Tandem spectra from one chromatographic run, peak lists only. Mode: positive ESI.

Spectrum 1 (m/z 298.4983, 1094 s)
M/Z;I(rel)
130.076;425
133.053;162
151.053;203
159.083;258
179.959;240
186.178;196
187.053;211
199.870;542
219.147;264
225.928;151
278.991;446
279.151;163
280.001;1000
280.870;398
281.181;595
283.834;208
291.866;325
295.897;323

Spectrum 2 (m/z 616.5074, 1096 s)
M/Z;I(rel)
337.175;238
373.242;227
385.991;190
437.160;180
446.928;333
499.187;303
499.426;198
505.187;182
513.334;368
541.389;277
543.266;185
557.428;185
560.391;281
574.314;194
593.669;189
597.484;986
598.458;1000
599.509;321

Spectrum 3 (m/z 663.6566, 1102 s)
M/Z;I(rel)
336.134;128
495.242;136
496.233;96
497.149;39
543.321;1000
544.367;351
545.361;114
549.207;252
549.398;111
550.191;55
550.723;40
551.270;413
552.325;203
583.336;46
607.325;491
608.326;139
622.313;56
661.337;52

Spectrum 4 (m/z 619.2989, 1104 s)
M/Z;I(rel)
238.947;25
265.008;29
336.123;26
499.339;1000
500.332;198
501.329;62
516.368;20
521.503;34
537.864;36
539.322;160
540.345;22
572.599;24
574.623;26
584.161;24
597.025;21
599.973;25
603.195;27
609.033;24

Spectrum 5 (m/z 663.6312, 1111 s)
M/Z;I(rel)
336.107;191
449.203;97
495.206;298
543.312;1000
544.349;394
549.273;173
551.279;544
552.216;337
583.290;101
604.716;75
605.474;89
607.278;746
608.328;223
610.147;72
624.010;75
625.961;63
647.352;88
648.252;66

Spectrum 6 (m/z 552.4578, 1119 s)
M/Z;I(rel)
359.930;94
361.832;1000
362.852;111
455.146;151
491.125;139
491.364;144
491.598;133
492.283;178
493.247;97
494.024;145
495.223;115
495.666;167
521.146;100
522.793;135
523.075;111
523.622;164
523.847;131
534.368;108

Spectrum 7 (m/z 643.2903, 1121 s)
M/Z;I(rel)
390.741;494
436.210;503
549.863;585
550.866;733
561.522;550
583.677;580
584.183;592
584.901;644
595.721;885
596.105;1000
605.522;456
609.584;519
614.711;522
615.577;510
623.554;502
624.029;488
624.304;549
625.805;597

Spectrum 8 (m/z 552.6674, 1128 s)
M/Z;I(rel)
361.846;1000
455.187;167
472.719;114
490.385;112
491.102;118
491.365;123
491.755;198
492.279;135
492.584;122
493.223;120
494.060;210
494.962;200
498.057;124
511.124;135
518.186;146
522.819;248
523.541;279
534.276;108

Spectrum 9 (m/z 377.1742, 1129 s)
M/Z;I(rel)
155.063;124
157.069;224
159.057;99
171.133;199
196.957;149
223.041;99
249.022;150
251.114;1000
252.063;195
253.114;157
292.231;171
293.180;102
330.165;94
332.086;90
332.822;116
355.273;122
366.678;90
374.404;140

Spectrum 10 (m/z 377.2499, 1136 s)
M/Z;I(rel)
157.070;264
159.102;271
171.071;180
183.094;184
185.066;155
211.158;158
223.083;110
249.120;183
251.131;1000
252.135;325
253.192;250
293.061;136
302.721;125
332.038;126
332.770;166
352.795;93
356.741;133
374.065;104

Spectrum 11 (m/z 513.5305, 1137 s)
M/Z;I(rel)
455.089;401
476.181;566
485.057;381
486.304;490
486.664;379
487.750;726
488.444;407
489.205;527
490.872;373
491.590;526
492.918;345
494.996;503
495.319;411
497.536;352
503.947;453
505.514;462
506.224;365
507.226;1000

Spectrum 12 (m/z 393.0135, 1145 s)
M/Z;I(rel)
112.942;161
148.910;375
171.004;149
215.143;173
241.115;165
251.159;453
253.179;191
260.909;223
267.056;535
268.177;1000
269.152;362
322.247;162
323.228;226
333.249;190
334.046;141
335.254;195
364.428;237
375.163;343

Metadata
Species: Fungi
Acquired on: amaZon X
Study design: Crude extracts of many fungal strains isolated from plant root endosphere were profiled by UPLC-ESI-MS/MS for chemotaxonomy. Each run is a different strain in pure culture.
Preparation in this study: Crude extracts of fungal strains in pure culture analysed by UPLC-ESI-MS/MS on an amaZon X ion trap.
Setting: root endosphere isolate
Material: crude extract of pure fungal culture
Method: UPLC-ESI-MS/MS, amaZon X
Project: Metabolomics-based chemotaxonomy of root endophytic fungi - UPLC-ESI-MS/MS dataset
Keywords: Endophytes, Fungi
